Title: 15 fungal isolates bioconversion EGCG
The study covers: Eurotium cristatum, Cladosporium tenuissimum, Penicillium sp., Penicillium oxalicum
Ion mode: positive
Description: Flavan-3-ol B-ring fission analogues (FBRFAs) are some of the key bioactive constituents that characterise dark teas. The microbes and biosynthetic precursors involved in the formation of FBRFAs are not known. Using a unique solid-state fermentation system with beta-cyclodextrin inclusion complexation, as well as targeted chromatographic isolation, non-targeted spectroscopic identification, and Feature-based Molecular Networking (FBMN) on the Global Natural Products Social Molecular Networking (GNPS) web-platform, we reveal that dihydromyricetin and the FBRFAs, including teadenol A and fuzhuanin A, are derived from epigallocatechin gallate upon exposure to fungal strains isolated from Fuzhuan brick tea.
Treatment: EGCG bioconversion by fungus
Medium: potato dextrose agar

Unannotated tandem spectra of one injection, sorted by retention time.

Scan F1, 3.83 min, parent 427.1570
> 222.0691: 17
> 225.0758: 100
> 226.0802: 12
> 323.1078: 8

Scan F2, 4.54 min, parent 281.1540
> 105.0698: 2
> 107.0492: 4
> 117.0996: 3
> 133.0602: 6
> 134.0588: 17
> 135.0652: 2
> 147.0445: 4
> 235.1440: 10
> 281.1534: 100

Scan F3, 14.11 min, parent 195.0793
> 103.0525: 24
> 105.0465: 6
> 110.0684: 11
> 121.0631: 8
> 123.0437: 11
> 131.0458: 13
> 138.0681: 45
> 149.0591: 70
> 177.0547: 100
> 178.0606: 12

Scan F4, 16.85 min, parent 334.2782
> 91.0489: 9
> 105.0775: 5
> 186.1815: 6
> 226.2189: 23
> 227.2214: 6
> 334.2785: 100

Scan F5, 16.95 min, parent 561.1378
> 484.1065: 7
> 511.1082: 5
> 513.0839: 7
> 528.1133: 8
> 529.1122: 6
> 530.1317: 10
> 543.1248: 7
> 561.1376: 100

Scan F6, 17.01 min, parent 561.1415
> 484.1203: 5
> 511.1076: 6
> 512.0936: 5
> 529.1158: 7
> 530.1265: 9
> 543.1294: 11
> 544.1133: 8
> 561.1444: 100

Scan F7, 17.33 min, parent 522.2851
> 86.0914: 6
> 104.1032: 5
> 124.9990: 10
> 184.0763: 100
> 185.0766: 9
> 337.2874: 7
> 520.3450: 31

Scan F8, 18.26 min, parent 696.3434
> 147.1174: 11
> 337.0268: 9
> 393.0886: 8
> 525.1787: 6
> 581.2404: 16
> 582.2509: 5
> 637.3074: 100
> 638.3100: 27
> 639.3137: 6
> 696.3415: 25

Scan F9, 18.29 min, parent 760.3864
> 123.0935: 11
> 124.0868: 100
> 125.0756: 28
> 126.0672: 28
> 127.0693: 5
> 756.4711: 5
> 758.0141: 9
> 760.3842: 18

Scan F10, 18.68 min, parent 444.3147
> 95.0883: 10
> 137.1318: 10
> 145.1011: 8
> 147.1134: 7
> 183.1200: 7
> 203.1774: 10
> 367.2628: 53
> 368.2730: 10
> 385.2776: 100
> 386.2849: 18

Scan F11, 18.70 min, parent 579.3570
> 138.0669: 11
> 195.0896: 100
> 196.0928: 10
> 385.2740: 6
> 579.3514: 6

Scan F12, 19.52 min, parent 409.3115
> 126.0725: 22
> 135.1216: 28
> 160.1113: 23
> 176.0999: 22
> 188.1063: 46
> 192.1009: 17
> 206.1160: 100
> 207.1294: 18
> 342.2356: 21

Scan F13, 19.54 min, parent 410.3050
> 95.0843: 3
> 160.1061: 4
> 162.0927: 4
> 178.1209: 4
> 188.1080: 9
> 206.1182: 23
> 207.1161: 4
> 218.1228: 4
> 408.2800: 6
> 410.3025: 100
